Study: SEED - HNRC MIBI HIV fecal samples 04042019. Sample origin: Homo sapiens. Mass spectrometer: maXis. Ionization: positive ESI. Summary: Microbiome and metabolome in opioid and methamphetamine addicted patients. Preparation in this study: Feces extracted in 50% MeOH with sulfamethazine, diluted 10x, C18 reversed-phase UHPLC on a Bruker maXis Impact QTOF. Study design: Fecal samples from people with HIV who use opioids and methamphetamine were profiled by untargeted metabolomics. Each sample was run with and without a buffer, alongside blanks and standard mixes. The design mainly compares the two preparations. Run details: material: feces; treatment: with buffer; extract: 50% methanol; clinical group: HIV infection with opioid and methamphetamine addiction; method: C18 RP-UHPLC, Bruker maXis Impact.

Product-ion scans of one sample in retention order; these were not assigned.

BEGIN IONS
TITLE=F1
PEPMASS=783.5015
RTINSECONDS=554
266.286 2
267.289 2
278.220 2
308.309 4
309.311 4
486.264 1
502.259 2
524.501 4
780.636 3
783.501 100
END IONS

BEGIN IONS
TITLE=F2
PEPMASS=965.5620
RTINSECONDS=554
277.216 2
537.343 2
538.339 1
625.393 2
754.379 4
755.387 1
877.509 1
961.596 1
963.608 1
965.562 100
END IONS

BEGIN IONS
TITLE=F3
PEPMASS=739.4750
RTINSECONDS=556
142.942 1
164.922 6
266.288 1
405.258 1
736.134 1
736.467 1
736.532 3
736.800 1
737.545 2
739.474 100
END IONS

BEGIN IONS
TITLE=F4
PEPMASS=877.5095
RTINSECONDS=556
233.191 1
277.217 1
405.262 1
449.289 3
450.290 1
493.313 2
789.454 1
813.549 1
814.547 1
877.511 100
END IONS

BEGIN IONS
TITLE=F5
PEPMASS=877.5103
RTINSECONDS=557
233.191 1
277.217 1
405.265 3
449.289 5
493.312 1
789.455 1
813.547 2
814.549 1
874.561 1
877.510 100
END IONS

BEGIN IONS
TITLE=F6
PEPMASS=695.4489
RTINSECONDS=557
164.920 1
255.214 1
264.846 1
395.260 2
396.259 1
678.578 1
692.104 1
692.431 1
693.505 3
695.449 100
END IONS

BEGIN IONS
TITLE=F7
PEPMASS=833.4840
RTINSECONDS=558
233.194 1
277.216 1
405.265 6
406.263 1
427.317 1
449.287 5
745.434 2
769.525 2
770.532 1
833.485 100
END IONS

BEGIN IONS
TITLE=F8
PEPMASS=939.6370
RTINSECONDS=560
227.202 2
228.207 1
935.691 1
936.678 1
937.640 1
939.636 100
END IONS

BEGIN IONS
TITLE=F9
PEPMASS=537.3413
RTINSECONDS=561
142.939 2
149.136 2
150.057 6
199.093 1
256.265 5
281.300 3
282.279 5
284.292 2
311.295 2
537.339 100
END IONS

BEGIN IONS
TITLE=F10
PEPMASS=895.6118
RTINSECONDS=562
227.203 2
228.206 1
892.660 1
895.610 100
END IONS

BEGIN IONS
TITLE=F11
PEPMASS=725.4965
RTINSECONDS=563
142.939 4
164.921 3
233.189 3
254.288 3
277.213 2
722.477 3
723.479 4
723.534 3
723.594 3
725.496 100
END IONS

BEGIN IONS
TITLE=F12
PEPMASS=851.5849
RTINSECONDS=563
227.202 2
228.206 1
851.585 100
END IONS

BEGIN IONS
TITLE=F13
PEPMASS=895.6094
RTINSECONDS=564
227.203 2
228.206 1
277.217 1
891.652 1
892.673 1
895.611 100
END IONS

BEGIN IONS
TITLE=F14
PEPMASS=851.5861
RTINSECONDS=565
227.202 2
228.204 1
851.586 100
END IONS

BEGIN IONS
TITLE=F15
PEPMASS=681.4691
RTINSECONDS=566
142.941 10
262.248 5
280.262 5
537.545 9
538.518 17
539.526 5
664.623 8
678.584 8
679.585 4
681.468 100
END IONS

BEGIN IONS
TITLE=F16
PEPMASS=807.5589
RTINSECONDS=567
227.202 2
228.205 1
807.559 100
END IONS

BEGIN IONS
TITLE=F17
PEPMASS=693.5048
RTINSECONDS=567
268.300 8
310.323 3
321.243 11
322.249 3
323.258 6
357.281 4
397.272 9
678.583 9
691.499 3
693.505 100
END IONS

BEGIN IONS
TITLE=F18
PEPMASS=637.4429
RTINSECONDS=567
164.921 1
325.212 1
599.406 1
601.414 2
634.415 1
634.511 1
635.148 1
635.418 1
635.462 3
637.444 100
END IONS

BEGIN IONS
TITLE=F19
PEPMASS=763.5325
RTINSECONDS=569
227.202 1
228.206 1
763.533 100
END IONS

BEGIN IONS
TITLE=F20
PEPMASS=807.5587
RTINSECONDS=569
227.203 1
228.205 1
807.559 100
END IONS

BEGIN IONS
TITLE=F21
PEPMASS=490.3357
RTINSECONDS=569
112.050 1
184.891 1
187.039 1
196.044 1
208.044 14
209.050 3
472.324 2
473.340 1
487.322 1
490.336 100
END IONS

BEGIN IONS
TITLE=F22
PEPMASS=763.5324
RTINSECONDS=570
227.202 1
228.206 1
763.533 100
END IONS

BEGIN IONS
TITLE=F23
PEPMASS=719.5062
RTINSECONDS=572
227.202 1
228.205 1
264.270 1
719.507 100
END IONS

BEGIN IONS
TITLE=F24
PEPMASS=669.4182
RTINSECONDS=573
227.201 9
281.252 2
357.277 3
415.307 2
652.564 5
653.579 2
665.609 3
666.613 3
667.408 3
669.419 100
END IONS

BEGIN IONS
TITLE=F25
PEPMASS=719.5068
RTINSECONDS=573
227.201 1
264.269 1
719.507 100
END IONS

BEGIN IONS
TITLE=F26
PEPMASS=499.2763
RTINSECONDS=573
184.892 7
229.183 6
415.323 5
496.316 8
497.358 50
499.275 100
END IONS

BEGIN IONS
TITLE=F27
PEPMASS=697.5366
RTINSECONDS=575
227.202 5
323.258 12
324.256 2
397.277 3
398.275 1
414.296 1
678.582 2
679.583 1
695.514 1
697.538 100
END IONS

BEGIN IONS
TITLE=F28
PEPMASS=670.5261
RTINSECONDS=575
163.152 5
227.202 100
228.206 14
265.253 6
275.201 5
283.263 7
311.273 6
339.271 12
357.279 78
670.525 7
END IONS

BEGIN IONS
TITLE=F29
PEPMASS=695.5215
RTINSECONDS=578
321.241 28
322.246 5
323.253 1
339.266 1
357.276 2
397.272 1
414.296 1
678.585 2
693.437 2
695.522 100
END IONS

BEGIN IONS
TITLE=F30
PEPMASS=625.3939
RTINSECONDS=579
227.202 11
393.971 3
475.996 3
477.991 5
540.007 12
541.009 3
558.017 4
622.029 100
623.031 25
625.393 20
END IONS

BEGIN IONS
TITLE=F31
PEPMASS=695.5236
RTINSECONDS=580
321.241 23
322.245 6
323.259 2
339.271 1
357.278 1
414.300 3
469.317 1
625.409 2
678.584 2
695.521 100
END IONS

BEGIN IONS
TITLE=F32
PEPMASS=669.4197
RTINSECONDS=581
141.129 2
227.201 3
281.247 3
299.259 7
339.271 2
357.280 8
427.293 3
652.560 2
666.599 2
669.419 100
END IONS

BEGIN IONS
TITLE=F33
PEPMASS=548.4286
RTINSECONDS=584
142.939 2
214.218 3
276.195 10
277.197 5
294.204 24
295.210 5
478.497 3
545.407 15
546.406 2
548.429 100
END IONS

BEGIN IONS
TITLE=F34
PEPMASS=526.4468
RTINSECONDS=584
90.057 5
184.893 7
224.242 8
236.239 14
254.211 18
255.214 5
344.280 100
345.284 18
471.335 4
END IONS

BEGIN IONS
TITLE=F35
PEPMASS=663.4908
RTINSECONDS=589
128.036 3
264.271 5
421.263 10
429.330 6
558.449 3
576.463 10
577.467 4
625.434 3
661.458 11
663.492 100
END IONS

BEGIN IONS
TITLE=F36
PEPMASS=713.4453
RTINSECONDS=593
215.181 6
321.256 6
339.269 14
340.273 4
414.301 52
415.301 10
454.295 7
710.528 6
711.529 4
713.444 100
END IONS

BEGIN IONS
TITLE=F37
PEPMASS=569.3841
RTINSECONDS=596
135.117 4
236.235 6
282.280 8
283.288 5
310.313 9
311.317 5
328.337 4
566.338 10
567.510 5
569.384 100
END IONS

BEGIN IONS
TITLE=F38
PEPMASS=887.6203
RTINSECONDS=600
233.191 1
269.250 1
277.218 1
307.262 1
308.272 1
883.676 1
884.672 1
885.618 1
887.623 100
END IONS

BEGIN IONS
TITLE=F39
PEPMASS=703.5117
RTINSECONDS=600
359.025 2
428.257 3
429.094 2
429.265 3
670.478 6
671.456 3
700.493 11
701.428 4
701.518 4
703.511 100
END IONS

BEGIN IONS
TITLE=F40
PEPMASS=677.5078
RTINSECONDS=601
128.033 3
348.253 3
417.272 2
435.284 16
436.290 4
590.479 13
591.480 6
659.500 4
660.503 2
677.507 100
END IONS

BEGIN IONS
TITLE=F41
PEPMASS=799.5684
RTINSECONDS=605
269.247 1
308.264 1
614.480 1
796.541 1
799.569 100
END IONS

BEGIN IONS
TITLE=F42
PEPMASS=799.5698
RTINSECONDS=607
233.189 1
269.248 4
277.216 1
564.500 1
637.474 1
795.540 1
796.554 1
797.563 1
797.635 1
799.568 100
END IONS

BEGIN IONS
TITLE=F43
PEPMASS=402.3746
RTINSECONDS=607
107.084 11
109.106 12
121.105 23
149.133 28
161.136 13
201.166 17
293.137 15
369.355 13
370.351 21
402.371 100
END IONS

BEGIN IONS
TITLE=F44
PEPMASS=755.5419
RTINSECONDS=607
269.247 1
419.254 1
471.344 1
697.472 1
698.490 1
699.487 1
753.528 1
755.543 100
END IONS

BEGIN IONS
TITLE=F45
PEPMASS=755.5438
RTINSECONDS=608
269.249 1
471.343 1
486.268 1
694.572 1
697.479 1
699.485 1
700.493 1
755.543 100
END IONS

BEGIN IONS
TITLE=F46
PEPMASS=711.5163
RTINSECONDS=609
233.189 1
269.251 1
355.259 1
708.538 1
709.158 1
709.518 1
711.517 100
END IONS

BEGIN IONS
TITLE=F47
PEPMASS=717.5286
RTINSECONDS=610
355.263 2
497.277 3
498.272 3
713.429 6
713.527 6
714.449 81
714.525 20
715.455 30
715.539 5
717.529 100
END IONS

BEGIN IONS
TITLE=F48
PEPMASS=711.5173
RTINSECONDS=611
133.086 1
269.252 1
308.267 1
355.260 1
709.170 1
709.552 1
711.517 100
END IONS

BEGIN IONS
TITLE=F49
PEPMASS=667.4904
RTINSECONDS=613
269.249 1
345.240 2
375.251 1
555.372 1
598.441 1
627.492 1
628.502 2
664.604 1
665.604 1
667.491 100
END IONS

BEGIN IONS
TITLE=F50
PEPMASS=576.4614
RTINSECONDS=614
89.064 2
133.090 2
177.113 3
233.192 2
277.221 3
334.238 5
352.257 2
573.504 2
574.480 2
576.459 100
END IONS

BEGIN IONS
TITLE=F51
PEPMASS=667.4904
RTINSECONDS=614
133.089 1
277.216 1
375.252 2
555.356 1
606.504 1
664.428 1
664.595 1
665.469 1
665.605 1
667.491 100
END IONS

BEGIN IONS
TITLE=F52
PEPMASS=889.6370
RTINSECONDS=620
309.278 2
310.285 1
531.239 1
591.261 9
592.263 4
608.264 1
609.274 4
610.275 2
887.571 2
889.637 100
END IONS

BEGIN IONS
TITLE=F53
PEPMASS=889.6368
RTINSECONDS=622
310.282 2
531.235 2
591.261 9
592.266 4
608.262 2
609.275 4
610.276 2
869.560 2
887.568 3
889.638 100
END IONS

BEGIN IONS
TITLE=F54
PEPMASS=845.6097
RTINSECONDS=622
309.280 1
310.284 1
677.511 2
678.520 1
679.522 1
681.536 1
845.611 100
END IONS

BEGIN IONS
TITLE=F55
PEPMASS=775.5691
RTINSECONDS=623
233.191 1
277.219 1
283.266 1
284.268 1
704.531 1
772.549 3
773.038 3
773.542 2
773.606 1
775.569 100
END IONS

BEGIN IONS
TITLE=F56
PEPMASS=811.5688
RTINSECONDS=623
233.191 1
283.263 2
284.272 1
449.290 62
450.294 16
451.293 3
808.511 2
809.517 2
809.634 1
811.569 100
END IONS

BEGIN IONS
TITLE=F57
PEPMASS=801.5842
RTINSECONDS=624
309.280 1
310.282 1
801.585 100
END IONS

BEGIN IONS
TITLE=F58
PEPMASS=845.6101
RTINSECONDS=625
309.283 1
310.286 2
677.512 4
678.519 1
679.524 4
680.532 2
681.540 5
682.545 2
703.511 1
845.611 100
END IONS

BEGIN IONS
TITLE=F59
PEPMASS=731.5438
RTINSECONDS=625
419.251 1
699.493 1
728.544 1
729.583 1
731.543 100
END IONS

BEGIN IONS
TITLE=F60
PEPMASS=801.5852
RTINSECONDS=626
309.282 1
310.285 1
801.584 100
END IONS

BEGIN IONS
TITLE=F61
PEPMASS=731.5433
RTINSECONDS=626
309.279 1
419.251 2
670.417 1
679.528 1
699.494 1
701.508 1
728.551 2
729.426 1
729.554 1
731.543 100
END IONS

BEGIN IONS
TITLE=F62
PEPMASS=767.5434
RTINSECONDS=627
405.262 100
406.266 22
407.269 4
419.255 13
420.258 3
699.489 3
701.509 8
702.511 3
703.522 4
767.543 78
END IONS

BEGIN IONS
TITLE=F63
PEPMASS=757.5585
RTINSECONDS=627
309.282 1
419.255 1
701.509 1
757.559 100
END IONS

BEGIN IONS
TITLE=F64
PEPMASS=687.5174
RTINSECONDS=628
419.279 1
685.407 1
685.447 1
685.549 1
687.517 100
END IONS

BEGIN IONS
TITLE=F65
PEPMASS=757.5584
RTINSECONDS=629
419.253 1
699.495 2
700.501 1
701.504 1
757.558 100
END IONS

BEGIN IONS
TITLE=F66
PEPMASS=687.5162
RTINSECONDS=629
449.284 1
606.507 1
684.531 1
685.415 1
685.446 1
685.560 1
687.517 100
END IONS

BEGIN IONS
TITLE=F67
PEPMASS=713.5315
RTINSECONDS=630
419.272 1
673.474 1
674.485 1
713.533 100
END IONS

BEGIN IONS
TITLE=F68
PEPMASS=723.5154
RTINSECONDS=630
283.268 1
361.236 100
362.240 24
363.245 4
606.518 2
674.481 6
720.476 2
721.475 2
721.578 1
723.517 53
END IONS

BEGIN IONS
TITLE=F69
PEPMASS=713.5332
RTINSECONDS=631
713.447 11
713.533 100
END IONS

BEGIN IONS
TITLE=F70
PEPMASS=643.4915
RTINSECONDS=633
147.119 1
309.278 2
321.247 1
357.276 1
358.283 3
359.285 1
640.584 1
641.359 1
641.534 1
643.491 100
END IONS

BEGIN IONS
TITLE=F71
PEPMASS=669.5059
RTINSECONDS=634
557.380 1
669.507 100
END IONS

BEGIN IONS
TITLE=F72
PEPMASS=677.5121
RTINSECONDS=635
355.263 8
397.274 15
606.540 5
607.512 6
675.503 19
677.510 100
END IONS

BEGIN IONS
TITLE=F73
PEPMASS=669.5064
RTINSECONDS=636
666.629 1
669.506 100
END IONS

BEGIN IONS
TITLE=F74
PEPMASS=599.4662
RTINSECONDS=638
213.071 2
233.194 1
309.261 2
327.271 1
337.257 1
361.237 1
597.338 3
597.507 6
599.465 100
END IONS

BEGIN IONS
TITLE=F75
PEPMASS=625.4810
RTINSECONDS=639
393.971 2
415.971 1
477.989 3
540.006 7
541.007 2
558.017 2
622.029 41
623.031 13
623.500 2
625.480 100
END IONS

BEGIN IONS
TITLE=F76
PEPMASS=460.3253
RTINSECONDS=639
194.029 13
195.036 7
196.037 1
457.351 1
458.348 2
460.325 100
END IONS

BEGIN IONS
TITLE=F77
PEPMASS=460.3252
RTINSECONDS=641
194.028 14
195.037 6
196.041 1
197.031 1
225.043 1
457.309 1
457.342 1
458.343 2
460.325 100
END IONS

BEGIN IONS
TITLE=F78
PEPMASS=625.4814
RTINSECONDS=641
393.973 4
413.977 3
415.974 3
475.996 3
477.991 4
540.008 14
558.016 4
622.029 100
623.032 24
625.480 88
END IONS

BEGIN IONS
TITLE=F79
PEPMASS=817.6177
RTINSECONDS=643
701.508 1
813.873 1
814.546 2
815.513 1
815.560 1
815.608 2
817.616 100
END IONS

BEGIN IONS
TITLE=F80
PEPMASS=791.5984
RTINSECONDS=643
210.119 5
361.236 4
713.439 4
788.580 8
789.541 3
789.586 6
791.601 100
END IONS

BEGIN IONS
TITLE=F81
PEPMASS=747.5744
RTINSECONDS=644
493.313 2
699.501 1
701.504 2
702.526 1
703.509 1
744.545 1
744.967 1
745.451 1
745.555 2
747.575 100
END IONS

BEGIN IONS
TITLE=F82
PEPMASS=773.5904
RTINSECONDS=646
493.312 2
494.314 1
701.501 1
702.519 2
703.515 1
704.529 1
713.447 2
771.491 1
771.574 2
773.588 100
END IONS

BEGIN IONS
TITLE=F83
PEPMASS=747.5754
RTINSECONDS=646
419.252 7
493.314 6
669.409 4
676.497 4
701.508 77
702.514 37
703.523 14
704.518 5
744.545 3
747.573 100
END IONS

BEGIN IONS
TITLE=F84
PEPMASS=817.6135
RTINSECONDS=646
653.515 13
654.518 9
701.511 20
702.510 9
759.460 5
779.551 5
813.890 5
814.206 5
815.526 4
817.615 100
END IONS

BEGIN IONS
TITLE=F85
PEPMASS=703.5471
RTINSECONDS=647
327.229 1
417.238 2
419.255 8
420.257 4
449.285 4
450.299 1
700.511 1
701.508 32
701.960 1
703.547 100
END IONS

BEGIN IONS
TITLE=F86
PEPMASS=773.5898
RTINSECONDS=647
493.311 2
701.500 1
702.515 12
703.514 3
735.457 1
770.522 1
770.567 2
771.509 1
771.573 2
773.590 100
END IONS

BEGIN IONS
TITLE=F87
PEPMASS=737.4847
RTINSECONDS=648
80.949 14
419.255 11
675.495 22
676.494 12
679.524 18
680.528 12
701.508 100
702.512 51
703.517 13
737.484 9
END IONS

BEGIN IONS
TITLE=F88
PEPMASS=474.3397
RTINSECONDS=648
133.087 4
208.046 22
429.193 4
471.331 8
472.329 9
474.341 100
END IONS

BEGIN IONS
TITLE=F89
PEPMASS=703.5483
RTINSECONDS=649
327.230 2
328.232 1
417.236 2
419.254 22
420.251 2
449.287 6
450.301 1
661.513 1
701.508 75
703.547 100
END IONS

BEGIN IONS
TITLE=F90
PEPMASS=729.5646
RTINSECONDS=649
419.251 1
449.289 3
669.422 1
675.495 4
676.500 1
685.434 3
686.438 3
687.437 1
727.544 4
729.564 100
END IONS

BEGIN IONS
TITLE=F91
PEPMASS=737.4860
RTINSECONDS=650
80.949 14
419.256 10
675.498 21
676.495 12
679.525 22
680.532 7
701.508 100
702.512 41
703.512 13
737.495 14
END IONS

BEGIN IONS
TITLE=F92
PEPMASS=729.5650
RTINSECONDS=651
419.258 1
449.287 3
450.294 1
675.485 3
685.435 58
686.438 35
687.438 9
727.461 1
727.536 4
729.564 100
END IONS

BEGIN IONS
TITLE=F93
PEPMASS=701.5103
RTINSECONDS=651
327.229 4
355.072 7
361.229 4
401.230 2
419.259 31
420.254 8
449.286 3
685.438 2
699.458 6
701.508 100
END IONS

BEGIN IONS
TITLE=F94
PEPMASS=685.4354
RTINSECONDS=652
683.517 1
685.436 100
END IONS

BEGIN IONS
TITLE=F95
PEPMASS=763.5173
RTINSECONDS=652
101.072 85
102.074 8
419.255 8
701.508 38
702.512 26
703.520 4
759.576 22
760.474 7
760.579 100
761.580 34
END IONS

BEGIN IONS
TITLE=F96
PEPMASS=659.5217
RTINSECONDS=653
383.142 4
405.264 10
406.266 4
439.205 13
495.265 41
496.272 13
551.329 29
552.338 7
607.388 19
659.523 100
END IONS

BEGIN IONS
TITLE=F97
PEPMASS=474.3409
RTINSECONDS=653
89.062 1
208.044 11
209.053 6
210.043 1
471.331 2
472.330 1
474.340 100
END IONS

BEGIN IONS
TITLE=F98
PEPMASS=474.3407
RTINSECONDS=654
208.043 12
209.051 5
210.040 1
474.341 100
END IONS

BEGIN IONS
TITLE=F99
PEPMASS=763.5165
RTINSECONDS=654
101.072 100
102.076 8
419.251 5
701.506 36
702.511 22
759.573 6
760.473 8
760.583 37
761.464 6
761.585 29
END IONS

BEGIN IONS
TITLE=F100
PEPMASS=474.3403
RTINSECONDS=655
208.044 14
209.051 7
210.052 1
474.341 100
END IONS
